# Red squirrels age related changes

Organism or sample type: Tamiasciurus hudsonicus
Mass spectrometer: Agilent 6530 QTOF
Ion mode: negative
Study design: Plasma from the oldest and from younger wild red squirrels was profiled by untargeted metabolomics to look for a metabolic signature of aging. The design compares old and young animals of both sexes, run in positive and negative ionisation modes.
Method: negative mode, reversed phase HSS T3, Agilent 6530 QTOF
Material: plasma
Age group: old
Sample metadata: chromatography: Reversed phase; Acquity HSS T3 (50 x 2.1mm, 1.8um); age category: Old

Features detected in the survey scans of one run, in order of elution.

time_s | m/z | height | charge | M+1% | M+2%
1283 | 333.137 | 2.0e3 | 1 | 26 | -
1283 | 391.277 | 1.7e3 | - | - | -
1284 | 233.861 | 1.4e3 | - | - | -
1285 | 512.298 | 6.5e3 | 1 | 32 | 7
1285 | 536.299 | 2.5e3 | 1 | 32 | -
1285 | 215.870 | 1.2e3 | - | - | -
1285 | 502.256 | 1.7e3 | - | - | -
1286 | 582.341 | 2.0e3 | 1 | 34 | -
1286 | 165.895 | 1.3e3 | - | - | -
1286 | 241.181 | 1.7e3 | - | - | -
1287 | 269.212 | 3.2e3 | 1 | 15 | -
1287 | 339.222 | 1.9e3 | - | - | -
1287 | 335.217 | 1.3e3 | - | - | -
1287 | 267.193 | 5.4e3 | - | - | -
1287 | 593.369 | 3.6e3 | 1 | 47 | 18
1287 | 417.283 | 1.6e3 | - | - | -
1287 | 331.202 | 1.4e3 | - | - | -
1287 | 335.214 | 1.2e3 | - | - | -
1288 | 407.259 | 1.6e3 | - | - | -
1288 | 524.299 | 1.6e3 | 1 | 41 | -
1288 | 136.992 | 1.2e3 | - | - | -
1288 | 297.236 | 1.5e3 | - | - | -
1289 | 465.315 | 1.3e3 | 1 | 49 | -
1289 | 319.227 | 1.6e3 | 1 | 25 | -
1290 | 381.259 | 1.2e3 | - | - | -
1291 | 267.148 | 1.5e3 | - | - | -
1291 | 378.269 | 1.3e3 | - | - | -
1292 | 511.293 | 2.1e3 | - | - | -
1292 | 637.357 | 1.3e3 | 1 | 35 | -
1292 | 387.238 | 2.7e3 | 1 | 36 | -
1292 | 299.222 | 2.2e3 | - | - | -
1292 | 451.305 | 1.5e3 | - | - | -
1292 | 291.197 | 1.5e3 | - | - | -
1293 | 512.299 | 3.1e3 | - | - | -
1293 | 394.259 | 2.4e3 | - | - | -
1293 | 410.196 | 1.8e3 | - | - | -
1293 | 395.252 | 1.3e3 | - | - | -
1293 | 375.239 | 6.0e3 | - | - | -
1293 | 276.161 | 2.8e3 | 1 | 19 | -
1293 | 299.224 | 1.9e3 | - | - | -
1294 | 775.390 | 3.1e3 | 1 | 47 | -
1294 | 315.199 | 2.3e3 | 1 | 15 | -
1294 | 906.535 | 1.5e3 | 1 | 57 | -
1294 | 269.213 | 4.2e3 | 1 | 15 | -
1294 | 347.206 | 2.6e3 | 1 | 21 | 31
1294 | 415.268 | 1.4e3 | - | - | -
1295 | 132.942 | 1.4e3 | - | - | -
1295 | 423.274 | 2.7e3 | - | - | -
1295 | 431.205 | 2.0e3 | - | - | -
1296 | 243.196 | 7.0e3 | 1 | 21 | -
1296 | 331.202 | 6.8e3 | 1 | 22 | 36
1296 | 569.406 | 4.1e3 | 1 | 37 | -
1296 | 477.320 | 4.0e3 | 1 | 35 | -
1296 | 467.297 | 3.5e3 | 1 | 33 | 35
1296 | 353.187 | 3.4e3 | - | - | -
1296 | 395.160 | 2.0e3 | - | - | -
1296 | 420.093 | 1.7e3 | - | - | -
1296 | 337.238 | 4.3e3 | 1 | 26 | -
1296 | 329.189 | 3.0e3 | 1 | 27 | -
1296 | 414.130 | 1.4e3 | - | - | -
1296 | 455.249 | 1.3e3 | 1 | 40 | -
1297 | 405.262 | 3.8e3 | 1 | 28 | -
1297 | 361.203 | 2.6e3 | - | - | -
1297 | 511.292 | 1.4e3 | - | - | -
1298 | 102.955 | 1.9e3 | - | - | -
1298 | 378.271 | 1.7e3 | - | - | -
1299 | 580.289 | 4.1e3 | 1 | 33 | -
1299 | 335.222 | 3.1e3 | - | - | -
1299 | 129.936 | 2.2e3 | - | - | -
1299 | 145.926 | 1.8e3 | - | - | -
1299 | 570.259 | 1.7e3 | - | - | -
1299 | 648.276 | 1.4e3 | - | - | -
1299 | 452.281 | 1.3e3 | - | - | -
1300 | 665.389 | 3.4e3 | 1 | 41 | -
1300 | 465.281 | 1.8e3 | 1 | 33 | -
1300 | 484.305 | 1.5e3 | - | - | -
1300 | 525.342 | 1.6e3 | - | - | -
1300 | 146.928 | 1.3e3 | - | - | -
1301 | 586.314 | 2.9e3 | 1 | 38 | -
1301 | 317.212 | 2.8e3 | 1 | 27 | -
1301 | 475.292 | 1.8e3 | - | - | -
1301 | 299.151 | 1.7e3 | - | - | -
1302 | 132.940 | 1.3e3 | - | - | -
1302 | 365.144 | 1.2e3 | - | - | -
1302 | 375.238 | 4.2e3 | - | - | -
1302 | 436.092 | 1.4e3 | - | - | -
1303 | 620.275 | 3.5e3 | 1 | 35 | 39
1303 | 634.247 | 3.1e3 | 1 | 42 | -
1303 | 347.203 | 2.7e3 | - | - | -
1303 | 269.211 | 2.4e3 | - | - | -
1303 | 648.263 | 1.9e3 | - | - | -
1303 | 812.543 | 1.5e3 | - | - | -
1303 | 395.172 | 1.5e3 | - | - | -
1303 | 850.521 | 1.4e3 | 1 | 58 | 38
1303 | 692.271 | 1.4e3 | - | - | -
1303 | 698.290 | 2.5e3 | 1 | 35 | -
1303 | 359.222 | 1.6e3 | - | - | -
1303 | 804.538 | 1.4e3 | - | - | -
1303 | 257.212 | 1.4e3 | - | - | -
1303 | 323.220 | 1.3e3 | - | - | -
1304 | 528.286 | 5.2e3 | 1 | 30 | 41
1304 | 277.145 | 3.9e3 | 1 | 23 | -
1304 | 481.283 | 3.1e3 | - | - | -
1304 | 578.261 | 1.6e3 | - | - | -
1304 | 606.309 | 2.5e3 | - | - | -
1305 | 223.170 | 3.6e3 | 1 | 20 | -
1305 | 102.954 | 2.2e3 | - | - | -
1305 | 173.926 | 2.7e3 | - | - | -
1305 | 164.925 | 1.5e3 | - | - | -
1306 | 542.255 | 1.8e3 | - | - | -
1306 | 407.279 | 5.4e3 | 1 | 30 | -
1306 | 381.261 | 2.6e3 | - | - | -
1306 | 98.939 | 1.5e3 | - | - | -
1306 | 401.229 | 1.3e3 | - | - | -
1307 | 433.296 | 4.7e3 | 1 | 37 | -
1307 | 134.893 | 4.2e3 | 1 | 19 | 43
1307 | 299.224 | 3.3e3 | 1 | 20 | -
1307 | 431.288 | 2.6e3 | - | - | -
1307 | 553.409 | 1.8e3 | - | - | -
1308 | 482.293 | 3.4e3 | - | - | -
1308 | 132.943 | 1.7e3 | - | - | -
1308 | 271.228 | 3.2e3 | - | - | -
1308 | 248.960 | 1.8e3 | - | - | -
1309 | 391.286 | 4.7e3 | - | - | -
1309 | 393.267 | 1.8e3 | 1 | 41 | -
1309 | 298.156 | 3.8e3 | - | - | -
1309 | 279.231 | 2.3e3 | - | - | -
1309 | 469.316 | 2.1e3 | - | - | -
1309 | 479.334 | 1.5e3 | - | - | -
1309 | 451.301 | 1.4e3 | - | - | -
1310 | 377.271 | 7.1e3 | - | - | -
1310 | 365.230 | 7.0e3 | 1 | 23 | -
1310 | 333.218 | 5.9e3 | 1 | 20 | 46
1310 | 555.424 | 4.3e3 | 1 | 42 | -
1310 | 576.286 | 3.4e3 | - | - | -
1310 | 446.228 | 2.3e3 | - | - | -
1310 | 387.218 | 2.2e3 | - | - | -
1310 | 381.254 | 2.1e3 | - | - | -
1310 | 433.220 | 1.9e3 | - | - | -
1310 | 654.306 | 1.4e3 | - | - | -
1310 | 318.069 | 6.5e3 | - | - | -
1310 | 293.247 | 5.4e3 | - | - | -
1310 | 359.220 | 5.2e3 | - | - | -
1310 | 355.203 | 4.0e3 | 1 | 22 | 40
1310 | 373.216 | 3.6e3 | - | - | -
1310 | 335.144 | 2.2e3 | - | - | -
1310 | 550.313 | 2.0e3 | 1 | 54 | -
1310 | 380.166 | 1.8e3 | - | - | -
1310 | 579.421 | 1.7e3 | - | - | -
1310 | 450.269 | 1.7e3 | - | - | -
1310 | 489.323 | 1.3e3 | - | - | -
1311 | 482.280 | 6.0e3 | - | - | -
1311 | 483.290 | 3.4e3 | - | - | -
1311 | 245.175 | 3.3e3 | - | - | -
1311 | 257.129 | 2.9e3 | - | - | -
1311 | 320.068 | 2.7e3 | - | - | -
1311 | 421.327 | 2.4e3 | - | - | -
1311 | 347.102 | 1.6e3 | - | - | -
1311 | 876.532 | 1.5e3 | - | - | -
1311 | 836.539 | 1.4e3 | 1 | 54 | -
1311 | 375.216 | 1.4e3 | - | - | -
1311 | 854.552 | 7.2e3 | 1 | 46 | -
1311 | 716.487 | 5.3e3 | 1 | 46 | -
1311 | 328.099 | 5.2e3 | - | - | -
1311 | 895.557 | 4.0e3 | 1 | 65 | 18
1311 | 419.166 | 1.9e3 | - | - | -
1311 | 784.478 | 1.8e3 | 1 | 56 | -
1311 | 501.273 | 1.5e3 | - | - | -
1311 | 392.195 | 1.5e3 | - | - | -
1311 | 409.268 | 1.3e3 | - | - | -
1312 | 620.274 | 6.9e3 | 1 | 34 | 36
1312 | 397.187 | 5.6e3 | 1 | 24 | 40
1312 | 698.291 | 5.0e3 | 1 | 43 | -
1312 | 766.280 | 1.4e3 | 1 | 51 | -
1312 | 634.245 | 7.4e3 | 1 | 44 | 18
1312 | 429.194 | 7.2e3 | - | - | -
1312 | 648.261 | 6.7e3 | 1 | 42 | 20
1312 | 498.269 | 2.3e3 | - | - | -
1312 | 179.056 | 1.8e3 | - | - | -
1312 | 58.997 | 1.5e3 | - | - | -
1312 | 284.224 | 1.5e3 | - | - | -
1312 | 723.417 | 1.4e3 | - | - | -
1313 | 526.314 | 7.4e3 | 1 | 29 | -
1313 | 313.238 | 4.0e3 | 1 | 25 | -
1313 | 243.197 | 3.2e3 | - | - | -
1313 | 692.272 | 2.6e3 | 1 | 45 | -
1313 | 331.207 | 2.1e3 | 1 | 30 | -
1313 | 812.543 | 2.0e3 | - | - | -
1313 | 688.259 | 1.7e3 | - | - | -
1313 | 291.197 | 3.2e3 | - | - | -
1313 | 467.306 | 2.8e3 | 1 | 39 | -
1313 | 455.248 | 1.3e3 | - | - | -
1314 | 606.304 | 4.9e3 | - | - | -
1314 | 962.506 | 3.3e3 | 1 | 54 | 26
1314 | 739.415 | 3.2e3 | 1 | 45 | -
1314 | 610.246 | 2.7e3 | 1 | 44 | -
1314 | 952.482 | 1.6e3 | - | - | -
1314 | 790.552 | 1.5e3 | - | - | -
1314 | 371.242 | 1.3e3 | - | - | -
1314 | 596.283 | 1.2e3 | - | - | -
